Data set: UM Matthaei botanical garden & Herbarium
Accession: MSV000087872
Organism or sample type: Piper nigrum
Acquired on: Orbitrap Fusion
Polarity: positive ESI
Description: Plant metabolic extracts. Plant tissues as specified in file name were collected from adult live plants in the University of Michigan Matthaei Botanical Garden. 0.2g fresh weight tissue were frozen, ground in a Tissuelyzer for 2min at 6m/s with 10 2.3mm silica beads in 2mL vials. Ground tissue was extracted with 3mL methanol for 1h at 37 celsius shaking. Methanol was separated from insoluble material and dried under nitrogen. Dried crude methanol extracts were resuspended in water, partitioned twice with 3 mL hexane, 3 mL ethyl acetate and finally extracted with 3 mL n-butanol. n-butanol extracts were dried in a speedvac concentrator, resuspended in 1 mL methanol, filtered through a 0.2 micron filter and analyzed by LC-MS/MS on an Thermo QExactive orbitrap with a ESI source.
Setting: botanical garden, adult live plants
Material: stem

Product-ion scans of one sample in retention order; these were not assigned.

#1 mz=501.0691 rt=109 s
strong (>30%): 192.9982
medium (5-30%): 177.0244 331.0609 347.0338
weak (<5%): 145.8586 292.2895

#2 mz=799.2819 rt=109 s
strong (>30%): 133.0607
medium (5-30%): 87.0557 127.0389 145.0492 163.0597
weak (<5%): 74.0243 85.0289 91.0394 116.0344 325.1121 337.1353 337.1712 745.7249

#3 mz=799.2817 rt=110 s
strong (>30%): 133.0607
medium (5-30%): 87.0557 127.0389 145.0493 163.0598
weak (<5%): 74.0243 85.0293 116.0348 257.7815 325.1121

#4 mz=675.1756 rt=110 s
strong (>30%): 423.0801
medium (5-30%): 152.0702 153.0737 261.0294 321.0480 345.0478 363.0598 393.0808 405.0689 513.1253 675.1782
weak (<5%): 90.0762 109.9793 279.0382 291.0370 381.0691 444.0401 453.0984

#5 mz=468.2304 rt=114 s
strong (>30%): 137.0595 154.0861 281.0976 315.1507
medium (5-30%): 298.1244

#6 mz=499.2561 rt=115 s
strong (>30%): 164.0704
medium (5-30%): 137.0596 154.0860 303.1697 346.1762

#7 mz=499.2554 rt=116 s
strong (>30%): 164.0703
medium (5-30%): 137.0598 154.0854 303.1702 346.1761
weak (<5%): 83.9001 91.8995 97.9385 120.9458 123.0992 146.0583 234.2458 240.8911 244.1497 368.6531 384.0575 410.2487 459.0912

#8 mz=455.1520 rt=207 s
strong (>30%): 455.1523
medium (5-30%): 331.8270 337.2257 337.2610

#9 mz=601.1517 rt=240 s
strong (>30%): 455.0919 601.1515
medium (5-30%): 106.0895 147.9429 337.1689 337.2049 337.2402 465.3306 531.5125 544.3409 589.0130

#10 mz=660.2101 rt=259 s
strong (>30%): 209.0806 272.0583
medium (5-30%): 149.0581 167.0698 177.0544 205.0860 224.0914 226.0528 254.0464 272.0880 329.7614 431.6612 538.7895 609.0953 613.2051 613.3082
weak (<5%): 139.0019

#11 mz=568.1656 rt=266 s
strong (>30%): 167.0337 320.1121
medium (5-30%): 82.8677 137.0597 154.0860 167.0704 175.0751 337.1681 568.1653
weak (<5%): 122.8680 214.2136 260.1818 341.1364 355.3532

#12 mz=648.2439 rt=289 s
strong (>30%): 58.0658 177.0541 310.1434 648.2435
medium (5-30%): 145.1418 321.0965
weak (<5%): 57.8880 65.0897 197.2187 280.9477 465.0361

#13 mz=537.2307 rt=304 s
strong (>30%): 537.2300
medium (5-30%): 337.1748 337.2089 337.2816 475.2268
weak (<5%): 53.0116

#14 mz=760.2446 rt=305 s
strong (>30%): 167.0337 304.1175
medium (5-30%): 249.0755 295.0802
weak (<5%): 67.0517 138.0912 151.0384 696.1611

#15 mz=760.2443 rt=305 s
strong (>30%): 167.0336 304.1174
medium (5-30%): 85.9365 105.0056 135.9016 138.1388 249.0746 295.0804 296.9983 541.8189
weak (<5%): 165.0518

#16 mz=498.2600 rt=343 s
strong (>30%): 137.0596 498.2592
medium (5-30%): 82.8676 87.0557 163.0752 244.0966 298.1439 337.2755 337.3154 345.1832 362.2079 366.2055
weak (<5%): 124.1000 125.9425 196.1764 231.2005 304.6851 324.1577 373.1362 430.2008

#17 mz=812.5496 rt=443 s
strong (>30%): 184.0731 313.2730 551.5024
medium (5-30%): 239.2360 539.2883
weak (<5%): 124.9997 465.2498 766.5086 778.5328

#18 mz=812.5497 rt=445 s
strong (>30%): 184.0730 313.2729 551.5016
medium (5-30%): 539.2896
weak (<5%): 239.2367 465.2529 778.5322

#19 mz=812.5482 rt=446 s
strong (>30%): 184.0730 313.2729 551.5024
medium (5-30%): 239.2362 539.2865 812.5415
weak (<5%): 124.9996 345.1670 465.2529 726.4726 746.7164 764.1967 778.5393 794.5389

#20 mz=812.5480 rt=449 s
strong (>30%): 184.0731 313.2728 551.5021
medium (5-30%): 539.2861 778.5358 812.5477
weak (<5%): 239.2374 337.2829 745.6415 794.5350
